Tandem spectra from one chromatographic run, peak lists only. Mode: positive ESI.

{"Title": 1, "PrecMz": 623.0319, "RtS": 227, "mz": [111.096,246.928,247.946,331.956,351.965,393.977,394.970,413.979,415.973,455.994,456.990,475.996,477.993,532.263,540.008,541.003,558.015,623.035], "intensity": [0.22,0.16,0.17,0.16,0.52,0.22,0.16,0.18,0.40,0.41,0.17,0.31,0.62,0.19,0.99,0.44,0.45,1.00]}

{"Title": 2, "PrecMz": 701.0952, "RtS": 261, "mz": [333.062,334.068,355.045,355.109,356.051,357.047,373.061,385.049], "intensity": [0.42,0.06,1.00,0.03,0.18,0.07,0.03,0.06]}

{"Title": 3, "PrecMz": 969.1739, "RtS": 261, "mz": [311.074,314.169,333.064,349.075,351.013,355.045,355.942,436.046,504.048,513.068,564.151,592.748,659.103,660.105,660.911,661.098,662.087,681.075], "intensity": [0.17,0.05,0.25,0.05,0.06,0.46,0.05,0.05,0.07,0.05,0.08,0.08,1.00,0.18,0.07,0.23,0.07,0.05]}

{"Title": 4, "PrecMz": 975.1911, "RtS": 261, "mz": [333.063,334.067,355.045,356.049,357.044,665.121], "intensity": [0.12,0.03,1.00,0.14,0.06,0.06]}

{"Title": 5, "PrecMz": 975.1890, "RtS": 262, "mz": [311.086,333.064,334.064,355.045,356.046,357.045,373.050,625.876,665.112,687.104], "intensity": [0.03,0.24,0.07,1.00,0.11,0.06,0.04,0.03,0.03,0.04]}

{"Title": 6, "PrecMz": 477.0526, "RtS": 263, "mz": [180.004,257.078,292.119,313.975,331.211,349.026,350.916,367.042,368.056,369.027,370.026,385.050,386.064,387.054,388.048,403.012,421.022,421.186], "intensity": [0.11,0.12,0.09,0.11,0.11,0.15,0.10,0.21,0.10,0.10,0.11,1.00,0.16,0.15,0.09,0.16,0.11,0.09]}

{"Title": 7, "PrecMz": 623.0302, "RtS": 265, "mz": [245.937,292.918,311.080,315.135,331.954,333.062,351.961,373.015,393.974,411.974,413.972,455.980,475.990,477.985,540.007,541.010,558.022,623.038], "intensity": [0.16,0.17,0.28,0.17,0.26,0.17,0.20,0.17,0.24,0.17,0.24,0.27,0.25,0.20,0.68,0.32,0.81,1.00]}

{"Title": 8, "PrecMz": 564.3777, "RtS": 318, "mz": [97.991,151.003,169.020,195.063,212.960,346.965,352.242,353.004,358.869,378.962,410.988,417.156,448.798,450.252,471.170,481.923,498.911,564.380], "intensity": [0.43,0.38,0.55,0.45,0.30,0.33,0.30,0.36,0.28,0.40,0.30,0.37,0.39,0.36,0.30,0.39,0.32,1.00]}

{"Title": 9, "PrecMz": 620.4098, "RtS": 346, "mz": [100.002,155.038,168.001,181.964,245.931,307.005,309.951,350.964,352.951,396.944,413.972,423.817,430.926,464.810,475.991,477.991,540.009,558.012], "intensity": [0.14,0.17,0.21,0.14,0.22,0.17,0.17,0.18,0.19,0.19,0.18,0.17,0.15,0.16,0.23,0.39,1.00,0.32]}

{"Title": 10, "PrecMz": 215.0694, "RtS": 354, "mz": [82.065,98.981,103.004,113.964,126.111,142.065,184.109,186.130,212.106,213.105], "intensity": [0.42,0.41,0.35,0.30,0.28,0.34,0.87,0.28,1.00,0.27]}

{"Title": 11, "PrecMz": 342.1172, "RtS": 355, "mz": [109.104,212.105,264.031,268.097,269.101,276.089,286.104,291.090,314.086,324.058,328.102,333.066,333.111,333.233,333.686,334.086,340.112,342.118], "intensity": [0.07,0.13,0.07,1.00,0.36,0.16,0.09,0.07,0.16,0.07,0.19,0.07,0.11,0.07,0.07,0.18,0.08,0.16]}

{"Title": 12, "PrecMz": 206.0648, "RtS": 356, "mz": [82.981,107.056,116.057,124.090,136.073,145.061,148.093,184.114,185.112,193.124], "intensity": [0.26,0.16,0.30,0.19,0.28,0.21,0.34,1.00,0.19,0.21]}

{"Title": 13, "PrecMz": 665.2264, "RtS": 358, "mz": [177.042,213.099,218.922,296.025,336.118,336.171,337.121,349.127,352.095,353.100,354.095,354.125,361.193,373.026,394.828,406.073,421.022,500.884], "intensity": [0.07,0.08,0.07,0.06,0.48,0.07,0.10,0.08,1.00,0.37,0.15,0.07,0.07,0.07,0.06,0.07,0.07,0.07]}

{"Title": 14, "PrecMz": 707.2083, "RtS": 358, "mz": [131.004,151.896,175.022,184.075,268.090,314.130,326.230,333.803,334.090,336.119,338.124,352.108,398.092,398.407,416.102,427.023,537.489,638.184], "intensity": [0.09,0.06,0.08,0.19,0.07,0.07,0.06,0.07,0.07,1.00,0.09,0.06,0.36,0.08,0.49,0.07,0.07,0.07]}

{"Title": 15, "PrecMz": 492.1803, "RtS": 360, "mz": [268.096,305.082,314.087,319.098,320.173,328.101,333.111,333.199,334.114,336.120,339.035,342.116,343.119,388.110,416.095,489.678,489.737,490.179], "intensity": [0.09,0.06,0.09,0.13,0.06,0.20,0.57,0.08,0.08,0.08,0.07,1.00,0.25,0.12,0.06,0.19,0.07,0.14]}

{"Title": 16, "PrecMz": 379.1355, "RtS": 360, "mz": [125.061,172.219,246.062,268.095,289.140,290.243,290.982,296.840,314.081,319.693,326.062,329.109,333.110,333.157,336.121,337.122,342.116,346.088], "intensity": [0.08,0.07,0.07,0.10,0.08,0.09,0.07,0.06,0.07,0.09,0.10,0.08,0.10,0.07,1.00,0.24,0.25,0.09]}

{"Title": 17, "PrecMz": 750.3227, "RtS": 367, "mz": [151.008,164.931,169.054,178.920,232.082,237.118,240.133,248.109,336.118,337.121,338.126,339.130,378.223,430.724,437.190,438.202,439.206,679.991], "intensity": [0.13,0.13,0.12,0.13,0.11,0.15,0.14,0.12,1.00,0.25,0.11,0.18,0.12,0.11,0.18,0.23,0.12,0.13]}

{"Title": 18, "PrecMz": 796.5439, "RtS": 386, "mz": [146.830,156.987,195.099,236.048,323.286,371.178,387.747,390.743,554.635,562.075,588.130,615.792,643.998,684.004,714.989,726.142,750.414,796.544], "intensity": [0.34,0.37,0.29,0.41,0.27,0.31,0.39,0.27,0.37,0.39,0.42,0.28,0.31,0.34,0.31,0.35,0.30,1.00]}

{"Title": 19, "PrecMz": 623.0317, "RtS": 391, "mz": [244.932,267.943,289.992,331.012,331.952,352.004,353.964,393.969,415.967,416.957,455.991,475.996,477.984,540.012,540.996,541.997,558.010,621.426], "intensity": [0.18,0.25,0.18,0.16,0.26,0.19,0.16,0.51,0.22,0.17,0.55,0.30,0.57,1.00,0.26,0.18,0.52,0.21]}

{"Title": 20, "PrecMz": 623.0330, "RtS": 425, "mz": [127.986,162.016,247.996,250.774,283.235,330.026,331.951,333.956,433.999,455.988,476.985,477.995,494.008,540.005,558.020,581.885,602.014,623.035], "intensity": [0.15,0.17,0.17,0.17,0.17,0.17,0.19,0.16,0.17,0.19,0.17,0.35,0.15,0.88,0.25,0.19,0.15,1.00]}

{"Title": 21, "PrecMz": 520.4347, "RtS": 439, "mz": [98.985,110.059,132.988,184.085,191.121,206.966,242.284,243.284,244.281,245.102,247.251,278.809,318.829,331.146,332.188,453.239,465.183,517.339], "intensity": [0.10,0.07,0.08,0.12,0.11,0.09,1.00,0.30,0.10,0.10,0.09,0.07,0.07,0.12,0.07,0.10,0.09,0.08]}

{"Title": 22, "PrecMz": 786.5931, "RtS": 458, "mz": [124.993,137.137,146.983,159.142,184.072,185.073,195.001,203.135,264.270,276.150,276.213,395.219,486.999,516.924,629.566,666.475,782.518,786.604], "intensity": [0.10,0.10,0.12,0.12,1.00,0.10,0.17,0.11,0.11,0.13,0.11,0.15,0.12,0.13,0.11,0.21,0.11,0.13]}

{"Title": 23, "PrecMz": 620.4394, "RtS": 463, "mz": [112.077,168.076,204.976,220.035,309.875,317.337,351.973,353.957,367.126,413.978,434.967,455.994,477.992,479.531,507.361,540.007,558.017,620.442], "intensity": [0.28,0.25,0.19,0.19,0.19,0.22,0.19,0.23,0.23,0.19,0.21,0.26,0.25,0.19,0.19,1.00,0.54,0.46]}

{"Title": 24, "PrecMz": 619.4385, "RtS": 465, "mz": [146.004,184.080,278.252,329.968,337.105,338.874,391.978,415.969,416.978,419.242,448.432,455.988,477.991,478.030,493.995,540.004,558.019,619.439], "intensity": [0.24,0.19,0.18,0.20,0.18,0.20,0.19,0.21,0.22,0.23,0.20,0.25,0.49,0.41,0.22,1.00,0.37,0.65]}

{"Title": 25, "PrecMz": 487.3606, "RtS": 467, "mz": [119.084,137.019,184.071,243.286,245.143,271.025,290.982,351.247,371.163,410.049,425.279,466.376,484.196,485.264,485.312,487.361], "intensity": [0.07,0.09,0.13,0.09,0.06,0.09,0.08,0.11,0.07,0.08,0.12,0.08,0.07,0.11,0.09,1.00]}

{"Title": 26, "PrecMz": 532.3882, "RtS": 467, "mz": [115.055,143.019,205.109,261.171,284.840,300.240,341.242,343.121,346.092,355.245,368.861,384.318,413.256,457.362,490.062,497.168,529.135,532.390], "intensity": [0.56,0.49,0.48,0.39,0.29,0.33,0.30,0.32,0.34,0.37,0.30,0.38,0.39,0.29,0.30,0.45,0.30,1.00]}

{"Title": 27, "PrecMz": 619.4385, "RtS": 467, "mz": [167.018,196.869,201.961,227.994,248.980,313.000,351.035,351.961,353.957,393.974,415.965,439.386,457.989,458.992,475.992,490.304,540.000,619.435], "intensity": [0.31,0.32,0.30,0.31,0.34,0.34,0.28,0.59,0.31,0.51,0.34,0.37,0.28,0.29,0.36,0.28,1.00,0.67]}

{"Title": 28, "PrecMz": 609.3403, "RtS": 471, "mz": [133.085,166.929,178.134,184.072,186.079,299.057,335.265,337.233,408.264,463.368,540.375,543.512,562.835,577.540,579.309,593.064,606.412,609.341], "intensity": [0.08,0.08,0.07,0.10,0.09,0.13,0.14,0.08,0.09,0.08,0.09,0.07,0.09,0.07,0.08,0.09,0.07,1.00]}

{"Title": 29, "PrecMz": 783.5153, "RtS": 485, "mz": [79.002,184.072,184.115,200.908,390.016,465.749,478.336,512.675,542.492,542.922,555.941,600.316,600.492,600.536,667.491,689.648,723.478,781.762], "intensity": [0.09,1.00,0.07,0.07,0.08,0.07,0.07,0.07,0.08,0.07,0.07,0.07,0.11,0.07,0.07,0.08,0.12,0.08]}

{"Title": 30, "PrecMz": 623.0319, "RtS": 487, "mz": [128.964,248.983,269.893,310.897,351.976,395.919,398.970,428.675,429.895,433.997,469.196,477.991,478.982,540.008,558.018,560.088,602.081,623.029], "intensity": [0.23,0.23,0.23,0.23,0.31,0.27,0.24,0.23,0.27,0.25,0.24,0.80,0.23,1.00,0.50,0.25,0.29,0.46]}

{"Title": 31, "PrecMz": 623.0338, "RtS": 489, "mz": [125.995,243.912,267.290,320.881,393.973,413.980,415.969,457.981,475.990,477.994,478.987,495.922,540.008,558.021,588.675,602.011,621.455,623.034], "intensity": [0.21,0.24,0.19,0.24,0.28,0.29,0.61,0.30,0.40,0.38,0.31,0.19,1.00,0.32,0.20,0.25,0.20,0.62]}

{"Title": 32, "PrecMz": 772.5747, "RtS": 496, "mz": [87.042,88.100,94.070,131.874,138.056,146.983,184.074,185.080,195.003,238.249,264.270,282.276,330.286,353.303,422.235,501.160,506.264,632.593], "intensity": [0.12,0.16,0.13,0.14,0.13,0.12,1.00,0.12,0.14,0.13,0.15,0.13,0.12,0.14,0.13,0.15,0.12,0.19]}

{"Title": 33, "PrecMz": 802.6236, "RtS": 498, "mz": [124.999,164.102,184.073,184.105,198.115,221.225,244.300,308.941,340.284,351.247,532.644,548.463,550.486,571.398,605.545,616.542,619.616,800.542], "intensity": [0.12,0.16,1.00,0.14,0.14,0.13,0.12,0.13,0.12,0.12,0.11,0.11,0.12,0.11,0.12,0.13,0.13,0.13]}

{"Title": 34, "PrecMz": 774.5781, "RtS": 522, "mz": [57.920,109.106,111.123,184.074,252.268,265.250,339.279,366.296,395.322,413.284,576.575,633.553,633.688,634.583,661.622,668.671,692.955,772.557], "intensity": [0.08,0.10,0.10,1.00,0.08,0.07,0.07,0.09,0.07,0.07,0.06,0.07,0.07,0.15,0.08,0.07,0.08,0.07]}

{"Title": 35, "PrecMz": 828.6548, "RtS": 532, "mz": [99.080,115.072,124.999,179.146,184.073,185.079,204.088,206.059,264.270,283.014,304.828,305.974,491.223,575.497,687.642,689.642,814.694,825.653], "intensity": [0.06,0.05,0.05,0.05,1.00,0.11,0.08,0.06,0.05,0.08,0.06,0.10,0.05,0.07,0.10,0.07,0.06,0.07]}

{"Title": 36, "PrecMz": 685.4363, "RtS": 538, "mz": [164.006,184.071,203.126,205.100,280.255,282.072,303.199,311.153,333.277,354.305,391.305,435.100,440.194,545.367,548.463,551.316,665.452,685.436], "intensity": [0.09,0.16,0.10,0.09,0.10,0.09,0.09,0.09,0.08,0.10,0.11,0.08,0.08,0.09,0.11,0.10,0.09,1.00]}

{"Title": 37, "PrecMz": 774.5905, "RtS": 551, "mz": [97.064,121.101,122.919,124.995,158.981,184.074,185.082,305.196,313.271,431.115,565.544,574.563,577.526,578.528,591.543,631.563,632.567,730.121], "intensity": [0.10,0.09,0.09,0.11,0.09,1.00,0.18,0.13,0.11,0.11,0.10,0.09,0.11,0.10,0.09,0.16,0.16,0.10]}

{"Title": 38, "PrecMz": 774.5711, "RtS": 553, "mz": [109.104,145.080,179.143,184.073,252.240,288.984,415.185,475.179,494.374,601.506,628.529,631.574,632.565,633.589,634.603,717.415,771.486,774.576], "intensity": [0.10,0.11,0.09,1.00,0.09,0.11,0.09,0.09,0.09,0.09,0.10,0.15,0.09,0.09,0.09,0.09,0.10,0.13]}

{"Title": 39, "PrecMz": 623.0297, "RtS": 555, "mz": [95.085,100.002,125.994,168.001,208.961,252.976,264.263,264.929,265.272,371.973,373.959,413.976,456.987,475.994,477.992,540.003,558.008,623.026], "intensity": [0.22,0.24,0.30,0.24,0.21,0.25,0.43,0.23,0.21,0.24,0.21,0.32,0.27,0.44,0.25,0.50,0.33,1.00]}

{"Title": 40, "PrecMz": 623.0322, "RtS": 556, "mz": [144.002,182.114,231.168,252.268,264.266,288.984,289.930,341.249,393.959,413.985,475.991,477.304,477.984,540.012,558.006,620.298,621.433,623.028], "intensity": [0.18,0.16,0.17,0.15,0.29,0.17,0.16,0.16,0.20,0.28,0.32,0.16,0.18,0.49,0.17,0.17,0.19,1.00]}

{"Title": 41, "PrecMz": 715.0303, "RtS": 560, "mz": [117.092,175.131,184.073,186.124,233.174,239.238,575.500,576.501,577.518,578.521], "intensity": [0.04,0.05,0.25,0.08,0.06,0.05,0.16,0.07,1.00,0.22]}

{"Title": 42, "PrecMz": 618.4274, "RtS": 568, "mz": [87.051,108.087,170.183,175.135,182.893,233.167,264.262,364.328,377.316,378.255,379.288,415.964,423.187,435.287,499.902,534.513,604.602,615.575], "intensity": [0.63,0.61,0.42,0.40,0.40,0.47,0.80,0.53,0.45,0.49,0.42,0.47,0.44,0.47,0.44,0.43,0.51,1.00]}

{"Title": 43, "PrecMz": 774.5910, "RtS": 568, "mz": [105.117,120.965,125.002,172.935,184.073,185.079,186.074,205.262,237.222,363.320,514.748,575.556,578.536,601.229,632.550,633.576,754.597,774.595], "intensity": [0.13,0.11,0.11,0.14,1.00,0.11,0.11,0.13,0.11,0.12,0.12,0.11,0.11,0.11,0.11,0.17,0.12,0.16]}

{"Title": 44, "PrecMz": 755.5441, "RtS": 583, "mz": [86.100,101.095,175.134,176.136,182.799,184.072,185.077,186.123,195.060,215.147,251.152,302.732,423.841,487.319,617.555,698.489,752.495,755.535], "intensity": [0.13,0.12,0.16,0.11,0.11,1.00,0.11,0.14,0.14,0.25,0.11,0.11,0.11,0.11,0.12,0.14,0.13,0.14]}

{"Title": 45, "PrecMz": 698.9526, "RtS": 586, "mz": [87.044,89.047,115.076,157.100,184.073,185.088,200.124,203.125,229.141,236.145,251.140,258.156,261.168,287.709,561.486,573.355,649.397,698.947], "intensity": [0.35,0.18,0.20,0.19,0.60,0.20,0.31,0.45,0.37,0.18,0.20,0.19,0.42,0.27,0.60,0.18,0.21,1.00]}

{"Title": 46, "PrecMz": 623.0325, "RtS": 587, "mz": [157.968,204.973,252.273,264.268,265.272,282.280,311.953,338.333,455.979,475.992,477.988,540.003,541.005,558.020,574.355,619.367,619.592,623.030], "intensity": [0.12,0.13,0.19,1.00,0.35,0.25,0.13,0.12,0.13,0.18,0.40,0.90,0.15,0.22,0.12,0.15,0.14,0.47]}

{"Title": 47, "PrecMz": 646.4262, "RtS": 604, "mz": [83.085,87.042,104.109,107.087,117.094,137.102,157.122,197.114,206.134,252.259,262.256,264.271,265.271,280.264,282.278,630.617,631.627,632.632], "intensity": [0.15,0.12,0.14,0.14,0.15,0.12,0.24,0.13,0.13,0.14,0.23,1.00,0.28,0.16,0.34,0.32,0.15,0.25]}

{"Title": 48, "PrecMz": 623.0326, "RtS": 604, "mz": [191.770,251.915,264.270,282.277,283.280,332.997,413.977,415.972,477.995,478.992,520.000,540.006,556.312,558.012,559.021,604.603,620.364,623.035], "intensity": [0.16,0.17,1.00,0.30,0.19,0.18,0.16,0.17,0.23,0.19,0.17,0.40,0.17,0.38,0.23,0.23,0.20,0.65]}

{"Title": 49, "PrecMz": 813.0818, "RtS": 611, "mz": [108.087,117.090,175.132,184.074,186.125,213.111,215.146,233.173,244.166,273.190,308.815,606.916,617.599,621.399,634.616,635.598,809.609,810.602], "intensity": [0.19,0.21,0.39,1.00,0.32,0.18,0.44,0.27,0.48,0.26,0.19,0.17,0.18,0.17,0.17,0.19,0.20,0.25]}

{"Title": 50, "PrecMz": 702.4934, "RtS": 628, "mz": [157.122,175.135,184.073,200.132,204.153,206.144,216.169,235.161,302.715,410.291,528.235,533.378,546.375,561.483,563.503,564.512,586.389,605.555], "intensity": [0.32,0.14,1.00,0.17,0.18,0.27,0.13,0.14,0.14,0.14,0.13,0.15,0.15,0.14,0.54,0.27,0.14,0.32]}

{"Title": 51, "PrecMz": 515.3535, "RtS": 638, "mz": [92.947,149.024,259.090,260.163,265.066,274.811,283.261,287.837,318.798,330.817,357.147,363.784,381.831,411.290,412.267,483.369,513.513,515.354], "intensity": [0.19,0.16,0.16,0.18,0.14,0.14,0.15,0.16,0.21,0.16,0.14,0.15,0.16,0.15,0.15,0.17,0.16,1.00]}

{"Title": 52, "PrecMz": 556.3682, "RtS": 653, "mz": [121.051,133.085,159.112,166.097,222.083,252.284,268.107,282.285,283.031,283.278,295.191,311.290,312.294,313.275,411.254,536.541,553.348,553.582], "intensity": [0.78,0.68,0.61,1.00,0.97,0.80,0.63,0.63,0.99,0.67,0.66,0.84,0.86,0.61,0.63,0.87,0.77,0.73]}

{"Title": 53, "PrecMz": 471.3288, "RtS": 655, "mz": [106.966,200.061,217.105,227.097,231.111,246.140,249.058,253.163,302.815,321.237,323.103,331.149,415.396,429.322,441.462,469.286,469.463,471.327], "intensity": [0.13,0.13,0.11,0.13,0.12,0.12,0.11,0.07,0.11,0.20,0.22,0.22,0.13,0.14,0.11,0.09,0.16,1.00]}

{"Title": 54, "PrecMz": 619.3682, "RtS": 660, "mz": [67.046,101.077,123.091,130.156,131.031,147.084,264.269,265.268,282.284,362.309,380.326,540.008,541.000,560.516,573.386,616.595,617.479,619.365], "intensity": [0.24,0.24,0.24,0.26,0.24,0.27,0.58,0.26,0.24,0.34,0.25,0.63,0.35,0.29,0.26,0.31,0.26,1.00]}

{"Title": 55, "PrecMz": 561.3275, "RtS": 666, "mz": [101.057,109.105,137.101,173.045,195.099,203.090,281.298,282.281,299.312,301.061,309.326,313.201,457.283,524.883,558.529,559.385,559.515,561.325], "intensity": [0.16,0.12,0.13,0.11,0.12,0.11,0.11,0.29,0.12,0.10,0.12,0.13,0.11,0.11,0.11,0.44,1.00,0.62]}

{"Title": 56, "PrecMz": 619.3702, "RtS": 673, "mz": [82.047,177.109,197.229,212.213,233.183,246.949,256.814,262.248,264.267,267.301,282.275,342.316,362.319,455.185,540.005,558.015,617.502,619.370], "intensity": [0.33,0.25,0.25,0.26,0.26,0.24,0.24,0.36,0.70,0.31,0.54,0.29,0.25,0.29,0.34,0.32,0.24,1.00]}

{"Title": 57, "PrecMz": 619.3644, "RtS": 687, "mz": [82.067,144.077,202.787,263.257,264.268,264.306,272.969,325.172,331.002,331.964,413.971,455.983,477.986,498.002,540.000,573.345,617.403,619.364], "intensity": [0.34,0.24,0.26,0.21,0.88,0.24,0.22,0.26,0.31,0.22,0.24,0.32,0.41,0.23,0.34,0.27,0.50,1.00]}

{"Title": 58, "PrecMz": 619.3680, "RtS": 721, "mz": [87.042,176.791,189.038,216.922,262.248,264.270,282.278,409.780,413.978,433.299,476.073,540.003,541.531,559.511,573.368,615.596,616.607,619.369], "intensity": [0.25,0.19,0.19,0.19,0.22,0.36,0.37,0.28,0.19,0.21,0.25,0.37,0.18,0.20,0.26,0.18,0.24,1.00]}

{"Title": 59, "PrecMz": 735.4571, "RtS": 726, "mz": [102.063,158.959,164.011,182.015,184.072,185.075,206.112,218.920,247.052,327.230,413.232,439.149,575.501,592.508,609.484,695.473,697.495,735.452], "intensity": [0.13,0.15,0.27,0.13,1.00,0.14,0.17,0.14,0.15,0.24,0.13,0.14,0.14,0.13,0.22,0.17,0.14,0.44]}

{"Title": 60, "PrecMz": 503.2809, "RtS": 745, "mz": [80.947,107.969,135.007,167.991,183.143,184.888,200.914,216.930,217.193,269.150,277.067,357.196,383.224,399.245,415.226,415.437,457.283,503.282], "intensity": [0.13,0.12,0.15,0.11,0.11,0.12,0.10,0.11,0.10,0.11,0.12,0.13,0.11,0.12,0.10,0.11,0.17,1.00]}

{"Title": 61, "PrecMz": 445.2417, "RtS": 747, "mz": [170.962,180.888,183.063,206.895,213.013,315.295,319.012,341.193,352.673,386.993,399.233,400.239,443.145,443.195,445.242], "intensity": [0.08,0.10,0.08,0.07,0.09,0.08,0.08,0.10,0.09,0.09,0.20,0.11,0.06,0.11,1.00]}

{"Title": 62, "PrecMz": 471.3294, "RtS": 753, "mz": [80.945,184.883,213.013,213.149,223.095,225.086,249.065,259.090,269.835,272.031,281.175,295.106,311.041,357.181,382.983,432.199,469.352,471.332], "intensity": [0.12,0.11,0.09,0.09,0.11,0.12,0.09,0.09,0.09,0.09,0.09,0.12,0.09,0.15,0.12,0.09,0.10,1.00]}

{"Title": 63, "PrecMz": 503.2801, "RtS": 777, "mz": [80.952,88.048,100.088,138.053,162.994,289.167,371.155,399.237,399.281,410.879,412.274,443.411,452.833,457.283,458.283,501.333,501.410,503.279], "intensity": [0.14,0.14,0.14,0.09,0.14,0.14,0.10,0.09,0.09,0.13,0.14,0.13,0.10,0.17,0.13,0.14,0.12,1.00]}

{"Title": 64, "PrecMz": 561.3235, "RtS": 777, "mz": [80.954,151.074,158.961,258.943,310.313,320.091,357.147,442.098,476.997,486.876,490.202,493.014,514.379,516.319,559.381,559.521,559.670,561.327], "intensity": [0.15,0.14,0.15,0.12,0.13,0.14,0.13,0.14,0.15,0.16,0.14,0.12,0.13,0.16,1.00,0.65,0.15,0.48]}

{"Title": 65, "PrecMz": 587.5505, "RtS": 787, "mz": [120.983,130.154,132.993,150.930,216.921,226.948,252.876,265.973,290.938,363.157,390.976,418.966,459.265,460.284,496.026,511.741,525.293,587.548], "intensity": [0.15,0.11,0.14,0.10,0.11,0.10,0.15,0.10,0.10,0.10,0.10,0.13,0.10,0.12,0.11,0.12,0.11,1.00]}

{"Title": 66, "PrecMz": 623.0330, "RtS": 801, "mz": [84.081,200.858,229.922,282.276,326.870,329.950,331.948,332.965,371.155,441.400,457.982,475.993,477.992,491.294,540.007,541.014,558.020,623.033], "intensity": [0.40,0.40,0.34,0.34,0.37,0.36,0.37,0.39,0.39,0.35,0.82,0.50,0.53,0.46,1.00,0.46,0.53,0.66]}

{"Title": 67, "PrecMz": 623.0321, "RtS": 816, "mz": [123.997,232.924,287.949,294.870,331.950,333.943,393.972,416.864,455.988,475.991,477.990,478.985,485.136,512.266,540.006,541.009,558.021,623.034], "intensity": [0.19,0.20,0.25,0.16,0.24,0.22,0.27,0.16,0.22,0.30,0.49,0.19,0.21,0.17,1.00,0.21,0.40,0.88]}

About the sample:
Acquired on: maXis
Preparation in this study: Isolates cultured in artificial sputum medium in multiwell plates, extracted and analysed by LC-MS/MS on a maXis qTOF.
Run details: run type: pooled QC
Study: CF Strains ASM Media
Tags: Cystic Fibrosis, isolates, pathogen
Accession: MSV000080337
